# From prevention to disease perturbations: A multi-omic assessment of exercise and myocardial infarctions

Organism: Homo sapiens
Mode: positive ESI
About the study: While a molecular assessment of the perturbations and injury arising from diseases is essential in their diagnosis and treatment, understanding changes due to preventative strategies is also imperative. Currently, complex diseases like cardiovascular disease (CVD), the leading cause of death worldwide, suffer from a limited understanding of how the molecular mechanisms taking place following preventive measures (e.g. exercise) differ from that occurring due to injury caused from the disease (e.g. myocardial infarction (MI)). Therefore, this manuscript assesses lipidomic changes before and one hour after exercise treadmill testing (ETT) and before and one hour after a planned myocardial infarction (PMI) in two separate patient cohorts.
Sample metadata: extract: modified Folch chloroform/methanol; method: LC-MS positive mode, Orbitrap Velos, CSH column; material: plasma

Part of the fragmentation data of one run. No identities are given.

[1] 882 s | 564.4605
{"masses": [221.1151,237.1153,265.1361,270.2846,288.2708,507.4238,508.4235,536.4724,546.4772,547.3922], "heights": [2,4,12,100,2,11,80,5,29,2]}

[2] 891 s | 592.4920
{"masses": [265.1324,298.3116,299.2734,321.1880,382.2166,574.4523,575.4303], "heights": [2,100,2,26,4,43,2]}

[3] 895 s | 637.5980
{"masses": [136.8308,184.0728,210.1852,227.2118,242.2112,335.2670,530.4923,547.5190,547.7122,581.2387], "heights": [1,2,100,70,2,1,15,20,1,3]}

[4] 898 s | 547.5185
{"masses": [210.1211,227.1729,270.2307,512.4749,513.5602,528.4716,529.5853,530.4884], "heights": [100,27,1,4,1,1,6,71]}

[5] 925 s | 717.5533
{"masses": [184.0398,185.1091,332.1313,593.4971,657.1011,659.0147,698.8221,699.6577,700.6432,717.5521], "heights": [100,2,1,21,1,3,3,23,2,12]}

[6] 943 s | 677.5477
{"masses": [124.9996,184.0732,185.0767,186.0774], "heights": [2,100,28,12]}

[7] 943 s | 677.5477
{"masses": [184.0674,185.0229,186.0180,658.5727,659.5743], "heights": [100,21,3,11,4]}

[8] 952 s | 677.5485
{"masses": [124.9998,184.0732,185.0768,186.0774,460.8791,642.7297], "heights": [3,100,31,15,1,1]}

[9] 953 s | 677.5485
{"masses": [184.0199,185.0125,186.0150,658.0461,658.7623,659.5244], "heights": [100,29,10,2,6,10]}

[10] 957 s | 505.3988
{"masses": [349.2654,378.3024,393.1508,445.2332,447.2186,463.0578,468.4265,487.4141,496.8057,497.4359], "heights": [11,11,11,19,22,11,10,72,100,26]}

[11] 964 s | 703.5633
{"masses": [184.0742,184.9937,186.0149,684.5074,685.5187], "heights": [100,19,3,12,4]}

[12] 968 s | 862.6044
{"masses": [519.5960,520.5257,679.5864,724.7661,777.5615,802.6470,803.4892,804.6160,844.6451,845.7571], "heights": [20,22,11,11,27,32,24,97,100,24]}

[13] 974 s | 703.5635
{"masses": [184.0321,185.0501,186.0340,684.6565,685.6241], "heights": [100,23,4,11,6]}

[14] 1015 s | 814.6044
{"masses": [104.1056,125.0000,146.9816,184.0732,311.1651,513.2394,609.4892,631.4688,755.4615,814.5975], "heights": [2,4,38,90,2,3,17,100,18,5]}

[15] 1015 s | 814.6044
{"masses": [184.0217,629.4172,631.5267,755.4790,756.5370,782.6790,796.6526], "heights": [4,1,12,100,11,2,1]}

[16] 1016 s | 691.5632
{"masses": [124.9996,184.0732,185.0766,186.0774], "heights": [3,100,27,11]}

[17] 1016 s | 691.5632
{"masses": [184.0726,185.0342,186.0552,672.5582,673.5821], "heights": [100,20,3,12,4]}

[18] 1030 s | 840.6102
{"masses": [184.0263,554.1789,627.6293,657.4431,769.4932,781.3928,782.5069,802.5103,803.5283,811.2753], "heights": [41,3,11,13,3,100,78,78,17,3]}

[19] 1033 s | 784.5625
{"masses": [184.0218,185.0162,186.0116,187.1118,188.0900,499.3235,527.3401,643.5792,686.5793,725.5509], "heights": [100,41,42,9,2,2,2,10,4,5]}

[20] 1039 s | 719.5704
{"masses": [184.0314,184.9907,595.4714,701.5505], "heights": [100,2,15,18]}

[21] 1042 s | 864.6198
{"masses": [502.3786,584.3521,681.4857,779.4855,804.5629,805.4728,806.5471,828.6083,829.6570,832.6190], "heights": [7,3,3,24,36,13,100,8,3,9]}

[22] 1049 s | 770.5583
{"masses": [184.0441,185.0199,186.0493,483.3602,645.5090,646.5184], "heights": [100,20,3,1,17,14]}

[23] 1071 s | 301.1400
{"masses": [168.0987,171.0796,189.1012,240.2603,241.3005,245.1949,255.2769,272.2916,282.8321,283.7398], "heights": [6,21,7,18,5,46,18,24,100,8]}

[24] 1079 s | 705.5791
{"masses": [184.0569,185.0469,186.0370,686.6155,687.6041], "heights": [100,18,3,12,3]}

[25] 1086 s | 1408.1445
{"masses": [685.6022,686.6071,703.7152,704.5577,705.4723,717.6144,718.6848,886.7220,887.6459,888.5961], "heights": [3,3,92,100,21,3,4,52,75,17]}

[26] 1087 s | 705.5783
{"masses": [184.0814,185.0392,186.0121,686.5631,687.5624], "heights": [100,20,2,13,3]}

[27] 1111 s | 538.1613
{"masses": [147.0655,149.0447,281.0508,282.0514,283.0481,299.0617,301.0587,328.9630,343.0149,417.0346], "heights": [36,63,92,43,100,36,46,22,20,52]}

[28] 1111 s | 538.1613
{"masses": [281.0346,282.0300,283.0441,299.1210,301.0336,504.2183,505.1047,519.5012,520.3307,521.1252], "heights": [9,5,12,2,2,4,43,1,12,100]}

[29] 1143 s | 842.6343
{"masses": [124.9996,146.9816,184.0732,455.2508,513.2368,637.5190,659.4995,783.4928], "heights": [1,33,31,1,3,18,100,13]}

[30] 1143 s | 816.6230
{"masses": [184.0682,506.4794,550.3250,674.7625,675.5942,756.5964,757.5563,758.6098,773.5585,784.5265], "heights": [100,3,15,2,13,6,5,19,4,2]}

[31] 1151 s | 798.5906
{"masses": [183.9871,185.0327,186.0091,511.2902,527.3509,674.6039], "heights": [100,25,7,1,1,1]}

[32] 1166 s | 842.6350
{"masses": [184.0128,550.3981,658.6563,659.5756,782.5845,783.5841,784.6913,794.6267,806.5183,819.9553], "heights": [21,4,1,2,20,93,100,1,2,1]}

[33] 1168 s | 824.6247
{"masses": [184.0589,185.1510,198.0785,528.4282,641.4677,683.0563,764.5348,765.4833,766.6238,807.5768], "heights": [27,6,5,3,8,4,6,100,31,4]}

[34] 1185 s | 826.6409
{"masses": [184.0308,185.1128,464.3019,528.4247,627.4574,641.6611,766.6171,767.5269,768.5743,806.6388], "heights": [56,5,6,6,11,5,12,100,44,5]}

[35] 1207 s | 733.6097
{"masses": [184.0952,185.0297,186.0366,714.6038,715.5911], "heights": [100,16,2,14,3]}

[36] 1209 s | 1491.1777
{"masses": [713.5947,731.6173,732.5898,745.5969,760.6320,761.5782,774.6169,914.7024,943.6394,944.5958], "heights": [2,57,10,3,85,17,9,2,100,22]}

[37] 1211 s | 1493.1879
{"masses": [731.6503,732.6076,733.6041,760.6693,761.6072,762.5846,775.6334,943.7876,944.6694,945.5791], "heights": [49,54,9,74,81,14,8,78,100,25]}

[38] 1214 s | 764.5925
{"masses": [124.9996,184.0733,185.0768,186.0775,187.0812,188.0818,764.5914], "heights": [4,100,42,44,9,1,1]}

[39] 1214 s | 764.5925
{"masses": [184.0361,185.0433,186.0441,187.0362,188.1153,499.3577,504.4134,623.3885,637.0491,735.5706], "heights": [100,53,49,11,1,1,2,2,4,1]}

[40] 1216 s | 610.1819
{"masses": [147.0657,149.0448,221.0844,266.9990,281.0511,285.0096,299.0618,355.0700,400.9846,415.0367], "heights": [9,15,38,22,28,22,12,100,20,10]}

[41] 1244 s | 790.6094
{"masses": [98.9838,124.9996,127.0039,184.0732,185.0767,186.0774,187.0810,188.0822,649.5168], "heights": [1,5,1,100,41,42,10,1,3]}

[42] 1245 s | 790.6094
{"masses": [183.9921,184.9909,186.0122,187.0476,504.2122,526.3611,649.4745,667.5345,731.4125,747.4218], "heights": [100,50,44,10,2,2,43,3,11,44]}

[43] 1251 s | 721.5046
{"masses": [184.0774,185.1877,581.5919,597.4483,598.6843,607.4523,663.4878,664.5560,665.4032,705.5548], "heights": [68,11,8,8,7,7,100,6,5,14]}

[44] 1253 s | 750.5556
{"masses": [146.9815,184.0731,185.0766,186.0769,211.9320,357.6784,359.2578,449.4038,681.3821,683.5810], "heights": [8,100,25,11,2,3,5,2,4,3]}

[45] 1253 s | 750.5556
{"masses": [184.0212,185.1267,359.3117,364.2712,390.2351,392.2944,625.5088,626.5559,663.5068,732.5838], "heights": [65,9,20,18,27,100,34,31,22,18]}

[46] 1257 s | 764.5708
{"masses": [184.1135,280.3103,361.3642,378.2516,387.2520,390.3664,404.3377,623.4677,663.5848,746.6381], "heights": [6,3,10,100,45,5,59,12,7,36]}

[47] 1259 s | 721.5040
{"masses": [184.1085,185.1867,186.1568,334.3342,578.6163,597.5706,663.5104,664.6968,671.5567,679.3989], "heights": [100,28,13,4,4,9,23,8,3,4]}

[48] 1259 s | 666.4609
{"masses": [440.2033,441.2088,496.2680,497.2718,498.2746,552.3332,553.3347,554.3375,609.3990,610.4003], "heights": [8,14,35,97,100,8,59,90,9,32]}

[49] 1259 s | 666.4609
{"masses": [552.3622,553.3568,554.3474,608.4831,609.5534,610.3898,611.0191], "heights": [2,9,14,4,44,100,3]}

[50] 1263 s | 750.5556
{"masses": [183.9899,361.2620,390.2598,392.3726,609.7056,625.4711,626.6246,663.4333,664.6017,732.5306], "heights": [18,9,100,21,6,8,10,10,7,18]}

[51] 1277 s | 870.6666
{"masses": [307.3515,490.4470,528.3743,687.5431,810.6240,811.6516,812.6330,813.7488,834.6296,853.6698], "heights": [2,3,2,2,3,13,100,1,3,1]}

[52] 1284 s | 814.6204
{"masses": [184.0219,185.0103,186.1167,367.2274,503.1657,525.3659,546.2018,673.6197,771.4580,796.5580], "heights": [100,19,6,9,2,2,3,3,23,4]}

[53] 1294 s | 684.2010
{"masses": [149.0447,221.0842,225.0428,281.0510,339.2890,341.0174,355.0699,359.0283,400.9845,429.0880], "heights": [19,41,17,18,15,100,57,43,16,32]}

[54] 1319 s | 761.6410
{"masses": [184.0701,184.9844,186.0113,742.5981,743.5869], "heights": [100,18,2,16,4]}

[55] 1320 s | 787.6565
{"masses": [184.0840,185.0474,186.0953,769.6610], "heights": [100,30,8,21]}

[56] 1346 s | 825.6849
{"masses": [184.0262,185.0060,641.5737,642.5430,764.8026,765.6523,766.5872,795.4295,796.3365,807.6587], "heights": [100,6,4,5,4,34,32,3,6,14]}

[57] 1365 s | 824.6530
{"masses": [104.1071,124.9997,184.0732,824.6610], "heights": [1,2,67,100]}

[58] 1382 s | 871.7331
{"masses": [632.7709,633.4605,686.6024,688.5671,689.6638,811.6942,812.6760,813.7010,853.7844,871.7392], "heights": [5,7,9,100,6,5,89,7,13,68]}

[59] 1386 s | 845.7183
{"masses": [183.9979,607.3908,662.7164,786.5826,809.8928,815.9818,816.6485,827.7832,836.4504,845.7230], "heights": [100,50,67,70,36,43,39,79,72,98]}

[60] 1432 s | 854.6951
{"masses": [184.0104,185.0298,592.4830,670.5536,671.5872,794.5789,795.5780,824.4431,825.3798,837.6160], "heights": [100,5,2,3,4,45,46,3,2,3]}
